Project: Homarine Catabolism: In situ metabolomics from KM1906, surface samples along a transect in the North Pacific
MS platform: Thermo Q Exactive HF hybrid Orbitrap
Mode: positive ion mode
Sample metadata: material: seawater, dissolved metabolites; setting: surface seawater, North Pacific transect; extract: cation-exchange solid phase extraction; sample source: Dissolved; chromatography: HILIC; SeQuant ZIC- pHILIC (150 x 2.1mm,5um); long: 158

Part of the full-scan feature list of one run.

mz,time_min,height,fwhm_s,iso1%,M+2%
348.249,1.89,1.0e5,9,-,-
195.092,1.92,3.4e5,12,16,-
166.087,1.95,2.8e6,7,10,-
345.169,1.95,1.1e5,7,-,-
121.029,1.95,9.6e4,7,-,-
300.202,1.96,3.3e5,7,17,-
126.092,1.96,1.3e5,8,-,-
283.176,1.96,1.3e5,8,-,-
154.087,1.96,9.3e4,9,-,-
179.128,1.98,1.2e5,8,-,-
151.092,1.99,1.4e5,7,-,-
185.118,2.01,1.3e5,10,-,-
167.107,2.03,2.3e5,10,-,-
248.186,2.03,1.5e5,11,-,-
244.191,2.03,1.3e5,9,-,-
226.181,2.03,1.2e5,9,16,-
140.107,2.03,1.1e5,26,-,-
239.149,2.04,5.0e5,7,10,-
256.176,2.04,2.9e5,7,12,-
211.087,2.04,2.7e5,12,-,-
100.076,2.06,7.5e5,9,7,-
138.092,2.06,1.4e5,13,-,-
190.050,2.07,6.1e5,8,11,-
172.040,2.07,1.2e5,6,-,-
152.128,2.09,3.4e5,6,7,-
135.102,2.09,2.6e5,7,-,-
87.092,2.11,4.1e5,14,-,-
132.102,2.11,3.9e5,221,-,-
250.087,2.11,3.7e5,9,18,-
112.076,2.11,2.2e5,209,-,-
286.013,2.11,1.3e5,8,-,-
117.103,2.11,1.1e5,7,-,-
114.092,2.12,1.2e7,7,7,-
244.986,2.12,1.3e5,9,-,-
155.118,2.12,1.1e5,7,-,-
103.087,2.12,1.1e5,6,-,-
195.123,2.14,2.1e6,6,9,-
212.150,2.14,4.5e5,6,10,-
240.181,2.14,1.2e5,6,-,-
302.197,2.15,3.2e5,8,17,-
536.211,2.15,2.0e5,5,-,-
219.057,2.15,1.8e5,6,-,-
291.138,2.15,1.6e5,7,-,-
520.356,2.15,1.3e5,7,30,-
143.118,2.15,9.9e4,8,-,-
135.097,2.17,4.2e5,7,15,-
268.062,2.17,1.6e5,8,14,-
200.165,2.17,1.1e5,15,-,-
490.059,2.17,9.1e4,7,-,-
513.135,2.17,9.0e4,7,-,-
182.154,2.18,9.4e4,10,-,-
131.061,2.20,8.7e4,6,-,-
138.055,2.21,9.8e4,7,-,-
146.060,2.23,1.9e6,5,9,-
202.181,2.23,1.2e6,7,11,-
227.176,2.23,6.5e5,6,13,-
158.118,2.23,2.7e5,6,-,-
172.076,2.23,2.2e5,5,-,-
124.076,2.23,2.0e5,7,-,-
154.050,2.23,2.0e5,5,-,-
169.102,2.23,1.4e5,5,-,-
161.071,2.23,1.2e5,7,-,-
166.098,2.23,1.0e5,127,-,-
151.097,2.24,2.9e6,4,6,2
168.123,2.24,1.8e6,4,6,11
239.082,2.24,1.6e6,5,15,-
200.071,2.24,1.2e6,4,12,-
214.050,2.24,1.1e6,4,13,-
224.071,2.24,9.2e5,5,14,-
226.050,2.24,4.7e5,4,-,-
266.082,2.24,3.2e5,8,17,-
198.055,2.24,3.2e5,5,17,-
187.144,2.24,3.0e5,5,-,-
130.087,2.24,2.6e5,6,-,-
89.060,2.24,2.3e5,4,-,-
198.149,2.24,2.2e5,4,-,-
196.155,2.24,1.9e5,3,-,-
202.087,2.24,1.9e5,5,-,-
216.066,2.24,1.9e5,4,-,-
156.102,2.24,1.9e5,7,-,-
102.092,2.24,1.6e5,117,-,-
95.086,2.24,1.4e5,6,-,-
98.061,2.24,1.4e5,4,-,-
223.087,2.24,1.4e5,7,24,-
216.160,2.24,1.3e5,4,-,-
180.102,2.24,1.2e5,6,-,-
206.082,2.24,1.2e5,3,-,-
241.060,2.24,1.1e5,38,-,-
171.056,2.24,1.1e5,7,-,-
421.093,2.24,1.0e5,5,-,-
173.071,2.24,9.7e4,42,-,-
137.071,2.24,9.4e4,7,-,-
225.969,2.24,9.1e4,6,-,-
172.097,2.24,8.8e4,7,-,-
174.055,2.26,7.6e6,4,11,-
247.167,2.26,6.1e6,4,12,1
124.087,2.26,2.9e6,5,6,-
239.139,2.26,1.6e6,4,13,-
284.197,2.26,9.9e5,5,15,-
188.071,2.26,6.0e5,5,10,-
88.040,2.26,4.8e5,4,-,-
150.076,2.26,4.0e5,4,-,-
144.102,2.26,3.7e5,5,-,-
110.061,2.26,3.1e5,10,8,-
186.113,2.26,2.1e5,5,-,-
213.066,2.26,2.0e5,5,-,-
160.076,2.26,2.0e5,5,-,-
197.071,2.26,1.9e5,22,19,-
206.140,2.26,1.6e5,5,-,-
194.118,2.26,1.5e5,57,-,-
261.121,2.26,1.4e5,4,-,-
211.144,2.26,1.4e5,5,-,-
201.066,2.26,1.3e5,5,-,-
248.164,2.26,1.1e5,4,-,-
242.045,2.26,9.9e4,5,-,-
232.155,2.26,9.5e4,4,-,-
195.113,2.26,8.9e4,8,-,-
211.108,2.26,8.7e4,5,-,-
119.061,2.28,8.5e5,11,8,-
217.107,2.28,1.3e5,8,-,-
280.176,2.29,9.4e4,7,-,-
87.092,2.31,4.5e5,38,-,-
125.071,2.32,4.3e5,15,8,-
89.108,2.32,3.2e5,53,-,-
189.066,2.32,1.1e5,24,-,-
86.061,2.34,1.8e5,203,-,-
122.024,2.40,1.4e5,24,-,-
140.034,2.42,8.1e5,23,7,-
131.118,2.42,3.4e5,43,-,-
225.208,2.42,1.3e5,85,17,-
128.954,2.43,5.0e5,42,-,-
62.983,2.43,1.3e5,40,-,-
85.077,2.43,1.1e5,172,-,-
89.072,2.45,2.1e5,17,-,-
141.114,2.48,9.5e4,32,-,-
144.982,2.49,2.8e5,205,-,-
146.981,2.49,1.4e5,36,-,-
187.051,2.56,1.0e5,36,-,-
146.060,2.57,1.4e6,20,9,-
359.243,2.57,1.5e5,49,-,-
147.056,2.62,4.9e5,35,-,-
182.166,2.62,2.1e5,335,-,-
314.186,2.62,1.7e5,49,-,-
360.249,2.62,8.6e4,44,-,-
138.055,2.68,1.4e5,38,-,-
97.040,2.73,4.3e5,18,5,-
96.045,2.74,1.4e6,20,6,-
184.181,2.82,9.1e4,314,-,-
130.087,2.93,2.3e5,40,8,-
216.066,2.93,1.0e5,26,-,-
175.040,2.94,2.7e5,25,-,-
125.071,3.01,2.0e5,20,-,-
87.092,3.05,3.4e5,80,-,-
131.118,3.05,2.4e5,6,-,-
131.118,3.13,2.4e5,10,-,-
120.056,3.19,1.0e5,50,-,-
112.062,3.21,9.5e4,10,-,-
190.050,3.24,1.7e5,51,-,-
89.108,3.35,2.3e5,68,-,-
131.118,3.39,2.4e5,40,-,-
141.114,3.41,9.0e4,9,-,-
269.035,3.46,3.5e5,227,-,-
140.034,3.55,1.5e5,22,10,-
296.046,3.58,3.6e6,222,-,-
92.038,3.58,8.4e5,341,-,-
121.040,3.63,2.9e5,9,-,-
139.050,3.63,2.1e5,9,-,-
75.056,3.63,1.3e5,22,-,-
117.074,3.69,1.5e5,25,-,-
98.061,3.69,1.4e5,17,-,-
122.024,3.69,1.1e5,22,-,-
116.071,3.76,2.5e6,25,-,-
112.062,3.76,2.9e5,7,-,-
100.076,3.76,2.8e5,45,8,-
324.078,3.76,1.4e5,134,-,-
81.045,3.77,9.6e4,320,-,-
161.005,3.79,1.1e5,22,-,-
139.050,3.82,2.9e5,20,8,-
121.040,3.83,4.1e5,21,7,-
110.061,3.83,1.7e5,16,-,-
125.071,3.85,2.1e5,61,-,-
294.952,3.85,9.3e4,165,-,-
97.040,3.86,8.8e4,41,-,-
124.040,3.97,2.5e6,39,-,-
139.050,4.00,2.1e5,15,-,-
141.114,4.00,9.1e4,36,-,-
110.061,4.02,1.6e5,14,-,-
125.043,4.03,1.7e5,39,-,-
89.080,4.06,1.0e5,10,-,-
131.118,4.13,2.2e5,25,-,-
125.071,4.14,2.0e5,10,-,-
95.025,4.14,1.5e5,242,-,-
115.087,4.16,9.0e4,20,-,-
143.054,4.33,9.9e4,22,-,-
98.097,4.41,1.4e5,69,-,-
87.092,4.45,2.6e5,14,-,-
99.056,4.47,1.0e5,39,-,-
116.107,4.61,5.1e5,222,-,-
112.062,4.62,2.6e5,11,-,-
85.052,4.64,5.2e5,20,-,-
